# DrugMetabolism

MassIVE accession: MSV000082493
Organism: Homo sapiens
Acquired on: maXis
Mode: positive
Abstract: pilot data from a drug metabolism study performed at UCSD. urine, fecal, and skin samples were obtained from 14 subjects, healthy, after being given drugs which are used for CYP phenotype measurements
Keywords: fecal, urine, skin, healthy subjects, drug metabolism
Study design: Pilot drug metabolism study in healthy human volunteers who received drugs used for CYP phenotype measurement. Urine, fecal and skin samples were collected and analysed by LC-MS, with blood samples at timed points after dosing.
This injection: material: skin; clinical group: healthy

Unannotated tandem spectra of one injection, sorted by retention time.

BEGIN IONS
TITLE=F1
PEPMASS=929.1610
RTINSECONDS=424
157.1268 661
175.1301 544
186.1210 984
231.1579 735
233.1786 558
273.1834 441
273.2056 455
281.1115 441
331.2256 793
360.7494 691
416.7509 470
447.3043 470
505.3275 676
521.1514 485
561.3611 632
563.3544 470
621.4255 632
679.4543 676
737.5052 558
852.3089 426
853.5635 441
929.1525 999
END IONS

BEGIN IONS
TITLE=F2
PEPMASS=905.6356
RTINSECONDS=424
115.0707 44
157.1214 34
166.1277 43
175.1299 70
195.1475 43
225.0555 24
231.2101 26
233.1693 33
251.2027 24
366.7784 23
417.2603 33
715.5173 28
728.1994 27
769.7945 27
902.1089 33
902.6219 999
902.7191 51
902.8390 32
902.9849 55
903.1229 891
903.6257 531
904.1254 202
END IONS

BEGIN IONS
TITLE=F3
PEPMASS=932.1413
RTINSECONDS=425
117.0887 70
175.1296 61
186.1243 45
233.1806 42
244.1666 96
302.2104 58
310.2003 40
329.2426 36
418.2857 43
433.2779 40
505.3387 40
621.4197 52
737.4973 70
795.5226 43
853.5818 56
928.1107 36
928.1788 35
929.1577 123
929.6599 175
930.1864 121
930.6354 485
932.1447 999
END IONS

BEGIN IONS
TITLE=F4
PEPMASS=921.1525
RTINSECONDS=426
101.0932 414
117.0887 804
157.1236 494
159.1388 334
175.1315 561
177.1193 349
186.1252 573
214.1362 307
215.1444 845
235.1590 290
244.1653 958
264.1783 296
273.1862 703
302.2055 532
331.2266 570
389.2647 307
503.3213 301
563.3757 452
737.5002 384
853.5945 310
917.1252 851
917.6260 999
END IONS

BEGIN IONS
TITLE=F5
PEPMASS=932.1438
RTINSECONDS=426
215.1467 46
233.1725 46
302.2110 45
302.7054 36
331.2313 32
398.2849 28
505.3351 64
622.4124 30
679.4681 34
680.4789 37
737.5244 44
738.5000 29
793.5394 38
795.5460 36
911.6185 36
929.1665 232
929.6599 177
930.0018 30
930.1702 133
930.2486 38
930.6341 482
932.1454 999
END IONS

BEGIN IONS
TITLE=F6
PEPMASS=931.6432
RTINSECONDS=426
99.0761 22
101.0913 24
115.0697 21
157.1362 21
215.1443 47
244.1631 18
273.1911 21
331.2352 19
360.2474 18
389.2404 32
563.3741 23
621.4117 29
679.4630 17
680.4556 19
738.5192 20
795.5457 40
907.0641 18
928.1671 31
928.6570 25
929.1669 157
929.6714 172
931.6431 999
END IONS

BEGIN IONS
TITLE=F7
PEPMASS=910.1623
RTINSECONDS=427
87.0394 238
99.0773 396
101.0918 413
108.0834 505
115.0720 396
117.0881 781
118.0896 230
137.1026 344
157.1166 362
166.1272 299
175.1324 887
176.1335 244
195.1466 233
200.1214 247
204.1546 428
233.1740 999
262.1982 632
273.2066 215
291.2185 557
292.2269 233
349.2597 279
715.5239 227
END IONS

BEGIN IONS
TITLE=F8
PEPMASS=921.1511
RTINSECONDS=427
101.0909 389
117.0870 751
175.1308 476
186.1223 999
215.1483 514
233.1756 821
244.1652 917
273.1912 426
302.2088 983
331.2303 389
360.2470 423
389.2551 649
447.3002 407
505.3374 733
563.3757 448
621.4181 756
737.4962 394
738.5089 387
795.5418 510
916.6199 635
917.1147 585
917.6218 826
END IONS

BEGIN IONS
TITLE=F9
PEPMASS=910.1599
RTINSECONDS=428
87.0400 138
101.0929 140
115.0727 519
117.0880 999
157.1217 224
159.1382 147
166.1282 230
175.1323 829
195.1487 103
204.1551 162
215.1626 211
224.1683 166
233.1752 795
242.1789 92
262.1940 371
291.2190 327
320.2417 184
349.2589 147
367.2703 130
407.3048 212
425.3112 176
466.3405 98
END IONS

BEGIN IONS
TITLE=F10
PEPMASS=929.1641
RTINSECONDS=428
87.0401 229
99.0757 209
157.0987 214
175.1304 239
186.1241 467
215.1433 462
233.1749 214
235.1575 234
244.1638 278
311.2017 254
371.2389 258
389.2875 293
447.3076 437
505.3401 393
563.3735 447
621.4219 472
622.4267 239
679.4558 656
737.4937 323
758.5112 254
795.5422 542
929.1706 999
END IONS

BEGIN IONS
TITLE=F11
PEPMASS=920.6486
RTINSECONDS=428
117.0875 866
157.1205 576
175.1320 925
186.1236 438
215.1442 687
233.1746 470
244.1627 576
273.1866 999
302.2094 479
360.2521 385
389.2705 367
418.2916 345
447.2964 345
505.3377 436
563.3768 419
621.4182 371
679.4579 559
737.4996 514
853.5833 467
916.6096 377
917.1202 664
917.6282 382
END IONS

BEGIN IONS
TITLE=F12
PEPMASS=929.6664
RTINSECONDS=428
99.0763 129
117.0882 129
175.1380 225
186.1261 154
215.1477 111
233.1732 154
293.2050 118
389.2394 120
418.7856 111
505.3324 279
563.3782 193
621.4243 266
679.4583 206
737.5024 197
795.5415 290
796.5387 212
853.5913 96
854.5684 139
911.6154 116
912.6440 103
926.6881 118
929.6708 999
END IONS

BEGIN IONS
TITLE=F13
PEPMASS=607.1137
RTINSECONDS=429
87.0381 435
99.0767 205
101.0950 146
108.0826 844
108.1463 96
115.0743 310
117.0883 999
119.1031 140
137.1056 350
151.1531 102
157.1198 371
166.1258 158
175.1309 996
193.0978 96
195.1462 245
199.0153 108
233.1747 540
291.2153 207
293.2334 108
367.2663 164
425.3075 164
605.5215 99
END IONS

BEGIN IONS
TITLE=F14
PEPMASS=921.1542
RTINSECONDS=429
99.0766 450
101.0924 360
117.0883 591
157.1213 456
159.1376 356
175.1306 566
186.1235 538
215.1443 767
233.1735 535
244.1665 953
273.1886 999
302.2089 757
331.2289 426
360.2488 374
389.2580 600
447.2967 397
505.3397 450
621.4198 579
679.4556 401
737.5007 533
795.5432 588
853.5756 358
END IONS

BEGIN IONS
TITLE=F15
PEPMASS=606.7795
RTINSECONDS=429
87.0388 286
99.0770 154
108.0815 575
115.0683 183
117.0884 999
118.0926 80
137.1052 668
157.1192 113
158.1238 90
166.1213 117
175.1309 341
176.1357 158
204.1572 317
230.9979 76
233.1808 310
234.1770 158
267.1566 80
274.2161 76
291.2166 99
483.3512 111
529.4014 82
604.5023 90
END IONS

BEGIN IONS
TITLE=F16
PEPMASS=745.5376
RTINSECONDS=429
81.0245 147
87.0406 260
99.0768 237
101.0915 121
108.0804 311
115.1099 426
116.0601 127
117.0884 999
137.1045 158
166.1279 190
173.1192 123
173.1536 612
175.1310 551
185.1375 248
206.1401 133
214.1562 264
231.1917 178
233.1738 383
243.1796 127
272.1920 156
309.2841 125
349.2541 129
END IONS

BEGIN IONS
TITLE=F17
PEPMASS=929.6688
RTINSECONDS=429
117.0878 181
157.1044 101
157.1206 101
175.1321 169
186.1216 143
233.1721 192
273.1858 139
293.2134 96
302.2082 105
331.2304 103
389.2522 167
447.2905 194
505.3467 91
563.3754 90
564.3896 83
621.4189 181
679.4761 143
737.5043 261
795.5456 150
853.5765 84
926.6807 166
929.6651 999
END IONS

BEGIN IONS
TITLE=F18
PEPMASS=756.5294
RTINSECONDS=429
173.1532 27
175.1300 25
214.1543 24
231.1970 30
302.7128 26
313.2015 24
337.1085 46
372.2613 24
430.2849 25
438.2860 66
438.7903 35
467.3094 76
467.8153 25
496.3210 34
525.3574 36
612.9094 34
753.2728 26
753.6263 28
754.0470 191
754.5469 103
754.6251 36
756.5286 999
END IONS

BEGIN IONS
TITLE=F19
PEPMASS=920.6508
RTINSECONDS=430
99.0764 300
101.0924 443
117.0882 614
157.1023 350
157.1181 263
159.1378 259
175.1303 719
186.1220 574
215.1435 536
233.1751 371
244.1660 699
273.1870 999
302.2092 528
331.2318 578
360.2512 322
389.2548 450
447.2973 357
505.3340 393
563.3720 368
621.4228 248
679.4619 478
737.5018 308
END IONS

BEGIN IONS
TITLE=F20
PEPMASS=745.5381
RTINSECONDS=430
87.0395 100
99.0768 213
101.0933 214
108.0824 202
115.0715 219
115.1090 312
117.0879 999
133.0853 111
157.1209 189
173.1532 667
175.1298 321
177.1428 108
185.1322 150
214.1545 181
231.1971 305
233.1783 294
243.1771 199
253.8435 101
272.1987 120
289.2473 115
301.7316 106
349.2518 122
END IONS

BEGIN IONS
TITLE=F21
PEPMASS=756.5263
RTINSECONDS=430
115.1077 26
117.0876 47
173.1487 46
185.1353 28
186.1210 46
228.8107 22
231.2006 39
233.1683 32
243.1748 34
267.1873 29
306.2108 28
325.2276 39
380.2460 27
409.2681 42
438.7832 32
467.3008 24
496.8264 25
612.9122 23
753.6241 32
754.0492 129
754.5469 105
756.5285 999
END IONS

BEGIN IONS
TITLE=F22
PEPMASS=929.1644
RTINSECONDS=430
99.0760 163
101.0925 112
157.1002 98
157.1204 207
175.1301 287
186.1210 204
273.1878 315
331.2304 94
389.2518 232
447.2971 240
505.3313 140
506.3375 94
563.3801 152
621.4263 220
622.4232 120
679.4573 284
680.4554 105
737.5073 129
795.5486 154
911.6294 123
927.1892 298
929.1664 999
END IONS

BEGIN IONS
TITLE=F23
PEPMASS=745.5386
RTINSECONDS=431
81.0266 358
101.0935 250
108.0828 230
115.0706 236
115.1089 715
117.0887 774
137.1025 278
157.1204 225
173.1519 914
174.1560 199
175.1308 999
185.1331 288
214.1526 948
231.1904 194
233.1746 400
243.1735 321
272.1972 317
272.7033 212
291.2192 363
301.2185 300
388.2780 143
543.3816 148
END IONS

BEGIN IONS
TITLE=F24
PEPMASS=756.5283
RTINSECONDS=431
81.0273 34
115.1064 29
157.1218 20
173.1516 91
174.1543 27
175.1325 20
185.1302 24
214.1715 21
243.1700 24
248.1639 19
272.1945 22
301.2140 21
302.2138 22
305.8727 28
467.3120 21
496.3249 27
737.4816 20
753.6191 29
754.0503 177
754.5540 104
754.6286 22
756.5274 999
END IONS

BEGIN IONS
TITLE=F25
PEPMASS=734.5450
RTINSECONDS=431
115.0692 193
115.1090 871
117.0873 976
118.0910 134
157.1178 149
173.1194 80
173.1517 999
174.1574 189
175.1304 953
176.1353 134
203.1636 164
231.1981 285
233.1768 466
244.1703 124
291.2224 120
292.2185 187
321.1526 82
349.2625 78
447.3095 90
523.3895 120
679.4558 76
731.4704 92
END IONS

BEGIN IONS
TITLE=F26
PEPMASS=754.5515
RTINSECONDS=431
99.0772 149
157.1210 169
166.1262 149
173.1548 435
185.1306 286
186.1207 143
214.1535 209
217.1819 140
233.1764 241
269.7291 137
273.1868 232
289.2334 180
301.2195 169
342.2289 149
409.2699 186
438.2888 246
496.3378 152
554.3777 146
746.0482 146
751.5668 238
752.0721 160
754.5570 999
END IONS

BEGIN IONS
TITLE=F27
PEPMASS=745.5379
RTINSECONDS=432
81.0247 164
99.0763 143
101.0926 121
108.0831 220
115.0725 189
115.1078 552
117.0877 492
157.1216 221
173.1524 999
174.1542 135
175.1327 380
185.1351 492
214.1553 627
231.1979 222
233.1744 407
243.1768 620
272.1967 294
272.6980 189
289.2388 136
291.2196 182
301.2192 202
301.7183 150
END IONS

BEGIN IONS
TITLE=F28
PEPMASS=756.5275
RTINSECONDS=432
115.1103 44
117.0902 15
173.1508 37
185.1342 23
186.1227 12
214.1535 24
231.1460 12
231.1922 20
232.1979 12
233.1729 12
243.1794 19
272.2018 12
371.2458 19
429.2827 12
438.7980 16
447.2951 14
467.3026 11
612.4123 12
745.5184 13
754.0549 123
754.5501 94
756.5277 999
END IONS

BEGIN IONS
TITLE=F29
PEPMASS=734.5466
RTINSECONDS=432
87.0376 79
99.0766 154
101.0932 112
115.0728 87
115.1085 613
116.1137 142
117.0872 999
157.1207 76
166.1263 66
173.1525 680
174.1569 262
175.1306 701
202.1603 61
203.1625 91
231.1987 124
233.1721 321
289.2416 138
290.2332 67
291.2152 174
350.2578 61
407.2973 103
523.3853 70
END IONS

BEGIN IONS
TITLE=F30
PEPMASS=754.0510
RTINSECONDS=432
99.0794 200
115.1106 396
117.0879 417
118.0927 189
137.1032 169
173.1512 644
174.1637 210
175.1315 262
214.1565 375
231.1913 317
233.1749 227
272.1980 344
291.2164 258
371.2430 203
495.3284 210
505.3282 207
543.3749 189
563.3678 165
751.5914 375
752.0644 196
752.0994 293
754.0446 999
END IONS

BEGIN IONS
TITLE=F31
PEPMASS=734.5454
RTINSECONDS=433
101.0931 81
115.0744 182
115.1091 853
116.1110 74
117.0876 999
118.0924 73
145.1194 51
157.1244 70
173.1523 836
174.1576 145
175.1325 642
176.1344 100
203.1646 83
231.1931 121
233.1745 469
255.2335 49
291.2139 260
292.2234 108
349.2646 126
407.2984 87
465.3439 54
523.3802 66
END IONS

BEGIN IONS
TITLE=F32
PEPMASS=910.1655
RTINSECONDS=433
87.0408 145
99.0772 236
101.0920 235
108.0835 311
115.0724 337
117.0879 578
137.1067 313
157.1200 183
159.1373 114
166.1268 367
175.1311 958
176.1314 114
204.1537 314
233.1744 999
262.1973 252
291.2173 334
291.7186 109
320.2366 221
329.2455 159
367.2724 139
483.3520 197
599.4368 116
END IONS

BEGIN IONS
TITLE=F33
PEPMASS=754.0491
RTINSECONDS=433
81.0263 112
87.0408 119
115.0676 112
115.1109 185
117.0867 297
118.0926 112
137.1049 126
157.1186 115
173.1508 332
175.1325 222
185.1351 178
214.1577 211
231.1914 150
233.1747 166
243.1717 145
244.1720 143
272.2086 157
301.2114 140
438.2900 154
751.5129 119
751.6085 199
754.0458 999
END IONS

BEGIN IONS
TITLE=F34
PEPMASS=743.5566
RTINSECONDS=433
81.0251 88
101.0932 111
108.0805 90
115.1085 490
117.0880 431
137.1038 75
173.1522 999
174.1553 96
175.1321 310
185.1330 348
214.1551 521
231.1935 249
233.1736 270
243.1749 319
272.1980 211
272.6982 112
289.2385 77
291.2146 69
301.2175 107
359.2615 59
429.2843 110
741.5876 62
END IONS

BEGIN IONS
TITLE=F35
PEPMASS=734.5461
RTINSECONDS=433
99.0735 54
101.0899 47
115.0736 202
115.1089 735
117.0882 999
118.0907 61
159.1384 79
173.1509 695
174.1429 151
175.1317 696
176.1331 89
231.1946 132
233.1742 434
290.2372 79
291.2186 210
292.2266 60
293.2101 57
349.2625 72
407.2876 58
421.2328 71
465.3425 55
581.4411 55
END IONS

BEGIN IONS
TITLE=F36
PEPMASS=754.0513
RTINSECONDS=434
81.0267 126
87.0376 93
99.0775 200
115.1110 339
117.0889 311
173.1536 724
175.1281 106
214.1532 402
215.1499 91
231.1973 193
243.1741 226
272.2018 113
289.2391 191
301.2351 124
330.2375 98
359.2597 129
371.2556 104
389.2590 82
751.5087 138
751.5813 140
752.0671 133
754.0467 999
END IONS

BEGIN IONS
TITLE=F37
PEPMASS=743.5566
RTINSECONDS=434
81.0269 344
87.0406 107
99.0764 109
101.0945 159
115.0707 133
115.1089 420
117.0880 448
137.1054 136
159.1367 108
173.1523 854
174.1550 182
175.1320 316
185.1332 696
214.1540 999
231.1937 192
233.1786 357
243.1783 630
272.1995 391
289.2408 122
330.2404 170
347.2794 115
487.3241 162
END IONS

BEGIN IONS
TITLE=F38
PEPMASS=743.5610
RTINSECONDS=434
81.0259 198
101.0931 156
115.0709 80
115.1095 429
117.0889 395
173.1523 999
175.1313 260
185.1333 366
214.1556 595
231.1959 232
233.1752 217
243.1743 414
249.2045 94
272.1980 141
289.2371 153
301.2198 133
311.2257 70
330.2375 73
330.7422 67
387.2714 62
429.2798 88
487.3200 65
END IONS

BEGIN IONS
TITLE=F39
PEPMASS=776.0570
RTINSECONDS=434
101.0911 134
115.1077 693
117.0885 258
137.1037 144
173.1176 104
173.1526 999
174.1573 121
175.1305 104
185.1334 192
214.1556 496
231.1962 339
233.1718 159
243.1833 220
244.1681 131
272.1975 126
310.2255 126
387.2726 106
465.3516 99
483.3426 129
543.3851 114
677.4504 109
772.6685 124
END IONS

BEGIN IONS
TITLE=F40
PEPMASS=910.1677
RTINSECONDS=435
87.0400 198
99.0787 345
101.0914 189
108.0840 161
115.0746 281
117.0881 684
137.1051 281
157.1198 197
166.1258 307
175.1313 915
195.1479 176
204.1520 378
233.1744 999
262.1979 410
291.2134 449
320.2385 193
349.2590 217
367.2742 211
378.7822 120
407.3057 185
425.3098 133
715.5153 144
END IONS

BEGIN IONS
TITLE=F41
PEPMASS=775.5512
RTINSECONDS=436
99.0766 175
101.0936 121
115.0736 113
115.1093 469
117.0878 214
173.1548 999
175.1332 324
185.1336 126
214.1516 224
233.1740 224
243.1788 412
244.1661 100
272.1985 422
290.2255 98
291.2189 124
293.2054 95
301.2141 147
359.7668 113
543.3900 95
717.5048 118
746.0286 118
771.6855 229
END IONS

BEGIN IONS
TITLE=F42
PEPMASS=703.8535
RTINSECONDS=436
101.0931 229
108.0829 261
115.0742 119
117.0868 606
125.9153 91
137.1043 424
166.1257 97
175.1310 443
195.1525 88
232.1468 91
233.1741 145
296.0683 85
299.0568 107
309.2824 126
311.2971 223
337.1049 85
363.2618 97
365.1347 999
366.1415 141
448.2809 104
580.9752 91
700.5846 101
END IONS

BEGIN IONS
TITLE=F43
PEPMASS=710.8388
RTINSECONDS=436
101.0905 78
109.0843 92
115.0707 86
117.0901 215
157.1195 113
166.1244 191
175.1298 396
195.8042 76
196.1366 80
215.1511 142
217.1054 86
233.1773 76
244.1686 111
302.2058 142
349.2622 115
365.1380 999
366.1337 304
367.1521 98
644.7071 78
707.4788 82
707.5874 187
708.5798 92
END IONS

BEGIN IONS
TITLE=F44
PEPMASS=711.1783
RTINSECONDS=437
101.0889 155
108.0819 157
115.0734 182
117.0888 304
123.0363 152
175.1400 212
186.1262 149
224.1668 136
233.1739 307
273.1892 198
365.1371 999
366.1353 296
367.1434 201
622.4240 138
679.4418 147
680.4680 136
707.4951 185
707.5809 293
708.5060 155
708.5689 244
709.4716 190
709.5970 263
END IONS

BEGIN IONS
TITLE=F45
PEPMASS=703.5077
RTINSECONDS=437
99.0754 139
108.0066 91
108.0825 169
115.0730 265
117.0876 509
137.1041 201
157.1248 134
166.1342 139
175.1311 474
176.1332 107
208.0359 91
233.1760 134
262.7191 115
283.0896 80
291.2292 80
292.2191 104
349.2574 145
365.1382 999
394.7679 88
395.1677 83
464.3506 86
643.5828 91
END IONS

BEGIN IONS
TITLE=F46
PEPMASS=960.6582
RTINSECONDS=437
101.0980 91
115.0710 61
117.0833 59
129.0845 63
244.1686 72
275.1377 70
371.2530 70
505.3303 70
514.8254 56
639.7337 70
734.4678 63
865.9487 59
899.0242 59
918.0235 75
945.1334 65
957.6821 187
958.1208 94
958.1935 218
958.5243 68
958.7045 269
958.8699 61
960.6625 999
END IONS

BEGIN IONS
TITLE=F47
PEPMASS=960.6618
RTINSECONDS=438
118.0892 49
186.1273 73
233.1689 82
249.1480 68
252.1489 65
272.1901 79
273.1848 51
300.0563 59
505.3538 52
564.3665 52
636.4184 51
737.5330 63
832.0988 61
947.6108 58
948.0770 63
951.4385 59
957.1737 157
957.6761 169
958.1904 192
958.2703 51
958.7164 58
960.6642 999
END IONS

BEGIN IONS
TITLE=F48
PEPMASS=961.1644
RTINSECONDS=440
115.0701 51
153.0934 27
233.1803 42
244.1611 24
249.0732 30
264.1896 30
445.3061 30
447.0381 26
564.4042 39
621.4232 42
795.5408 30
853.5961 48
932.1569 26
957.1683 36
957.6931 44
957.7538 27
958.1848 96
958.6738 78
958.9197 26
959.1818 53
959.6545 341
961.1676 999
END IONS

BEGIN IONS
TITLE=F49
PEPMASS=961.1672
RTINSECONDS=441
101.0897 26
117.0906 21
175.1287 43
189.0050 18
284.9958 20
505.2678 19
505.3285 28
563.3918 25
679.4541 38
735.5010 18
737.4962 44
795.5375 35
855.5870 19
873.3765 26
909.9220 22
932.1591 21
957.6922 19
958.1899 85
958.6853 149
959.1883 92
959.6635 167
961.1662 999
END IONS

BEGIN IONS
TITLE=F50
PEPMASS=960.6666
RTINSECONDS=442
101.0942 14
175.1348 15
185.1196 16
269.1272 15
351.7628 14
485.8209 13
505.3309 21
563.9086 15
621.4235 49
679.4394 19
679.9932 14
737.3867 17
737.5028 13
738.5035 16
795.5514 21
854.5898 15
956.2065 15
958.1719 77
958.5172 14
958.6940 163
958.8712 16
960.6628 999
END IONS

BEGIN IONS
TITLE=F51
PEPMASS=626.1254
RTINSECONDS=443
101.0936 35
108.0826 73
115.0723 53
117.0881 121
137.1041 74
175.1329 137
212.9152 34
233.1753 51
243.9395 43
245.9368 90
246.9257 35
248.9202 31
287.9492 46
309.9515 30
413.9759 30
478.9927 41
540.0079 30
541.0106 92
559.0154 40
622.0295 140
623.0337 999
624.0327 170
END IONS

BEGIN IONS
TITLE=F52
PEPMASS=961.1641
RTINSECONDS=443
156.0995 14
157.1250 17
233.1840 12
487.3192 17
505.3255 18
563.3962 15
619.4008 13
621.4121 17
622.4287 27
679.4614 21
680.4572 22
699.5549 12
737.5040 27
853.6004 17
911.6158 18
954.5110 12
957.1859 12
958.1702 27
958.6958 74
959.1785 52
959.6595 44
961.1644 999
END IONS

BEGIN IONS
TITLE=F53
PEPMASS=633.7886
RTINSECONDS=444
87.0413 193
99.0773 624
101.0917 201
108.0814 879
115.0716 297
117.0883 999
137.1068 447
157.1211 209
166.1250 640
175.1298 758
186.1217 252
195.8045 576
215.1489 544
233.1743 383
273.1885 195
389.2552 217
447.2948 289
485.3414 241
505.3406 372
563.3848 163
621.4195 206
631.4374 190
END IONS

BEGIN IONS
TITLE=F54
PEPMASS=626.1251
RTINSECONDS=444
87.0415 40
99.0802 31
101.0929 24
108.0835 79
115.0697 27
117.0887 171
137.1048 59
166.1260 50
175.1303 129
176.1329 27
233.1749 61
245.9322 38
246.9203 25
287.9450 24
351.9679 35
393.9720 37
394.9708 26
475.9944 24
541.0074 55
622.0330 90
623.0335 999
624.0328 146
END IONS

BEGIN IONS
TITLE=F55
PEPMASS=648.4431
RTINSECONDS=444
81.0311 25
99.0773 30
115.0711 36
117.0883 100
118.0940 42
175.1300 43
193.0192 25
195.1489 40
220.8646 27
233.1736 35
267.1754 40
320.7393 25
337.1053 999
338.1067 122
358.2012 28
367.3010 37
447.2969 35
487.3193 26
503.3258 32
554.3742 27
621.4097 27
648.4427 889
END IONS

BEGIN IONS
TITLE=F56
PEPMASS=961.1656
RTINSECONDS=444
117.0878 15
202.0918 10
215.1416 13
233.1864 11
365.1360 11
447.2884 16
447.3198 10
505.3391 16
563.3802 21
621.4204 12
677.4299 10
679.4587 36
738.5088 16
793.5266 15
795.5272 10
843.3651 10
853.5778 14
854.5919 18
958.1955 68
958.6906 62
959.1951 31
961.1639 999
END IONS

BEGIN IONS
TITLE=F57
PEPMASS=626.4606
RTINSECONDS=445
99.0800 56
101.0915 52
108.0825 229
115.0716 95
117.0868 189
137.1035 137
157.1171 53
166.1270 46
175.1320 248
195.1477 59
231.1565 42
233.1768 90
245.9349 54
246.9220 44
287.9522 53
289.9450 51
367.2901 52
540.0012 53
541.0047 64
622.0265 49
623.0312 999
624.0355 337
END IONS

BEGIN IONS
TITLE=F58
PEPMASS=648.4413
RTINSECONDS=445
108.0812 23
115.0732 44
159.1353 23
175.1345 48
176.1358 22
209.0310 26
233.1708 52
305.8696 57
337.1054 761
338.1100 153
338.1447 28
351.2351 23
389.2484 44
409.7799 30
447.2908 32
506.3357 30
548.7572 22
554.8795 23
621.4152 26
622.4203 22
646.3848 22
648.4417 999
END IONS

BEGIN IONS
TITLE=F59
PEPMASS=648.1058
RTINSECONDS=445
87.0383 21
99.0761 25
101.0903 17
115.0706 29
117.0875 29
137.1058 18
166.1281 41
175.1309 19
186.1231 17
233.1754 31
247.8319 56
267.1821 30
287.1954 26
337.1025 520
338.1083 81
364.2467 19
389.2435 20
496.8395 17
576.5922 19
621.4351 25
646.4739 16
648.1064 999
END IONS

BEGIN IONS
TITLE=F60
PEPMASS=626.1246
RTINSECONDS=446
108.0827 67
115.0718 59
117.0880 125
137.1015 25
157.1190 23
166.1263 42
175.1315 108
204.1531 25
233.1734 56
245.9395 28
247.9337 28
287.9434 23
289.9347 27
331.9549 41
415.9717 24
540.0115 24
541.0123 53
542.0067 30
559.0100 44
622.0293 135
623.0317 999
624.0342 184
END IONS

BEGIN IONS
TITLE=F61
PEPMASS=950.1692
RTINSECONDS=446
99.0750 586
117.0859 447
175.1302 388
186.1246 567
215.1471 559
233.1759 303
244.1664 872
273.1900 467
302.2065 699
331.2298 344
447.2945 428
505.3381 471
563.3710 479
621.4197 750
679.4662 347
680.4683 344
737.4996 584
738.5033 376
795.5394 999
796.5456 491
853.5837 484
911.6371 408
END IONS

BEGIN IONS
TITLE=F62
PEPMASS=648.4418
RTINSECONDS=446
81.0246 17
108.0822 22
115.0746 19
117.0874 37
137.1063 33
157.1175 21
175.1310 30
215.1430 15
228.8192 15
233.1762 17
291.2177 20
305.8692 20
325.2186 17
337.1056 478
338.1081 68
342.2183 17
363.9157 16
447.2971 17
467.3118 22
496.8350 27
563.3806 18
648.4401 999
END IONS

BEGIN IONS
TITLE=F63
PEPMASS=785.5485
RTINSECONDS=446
175.1300 45
184.0915 24
195.1364 28
214.1509 33
224.1387 25
243.1722 45
251.1360 27
280.1764 26
387.2933 26
397.2095 33
554.8742 49
618.4319 25
632.8571 24
725.7915 22
775.3915 22
781.9767 26
782.5576 23
783.0720 100
783.1972 34
783.5413 152
783.8693 421
785.5431 999
END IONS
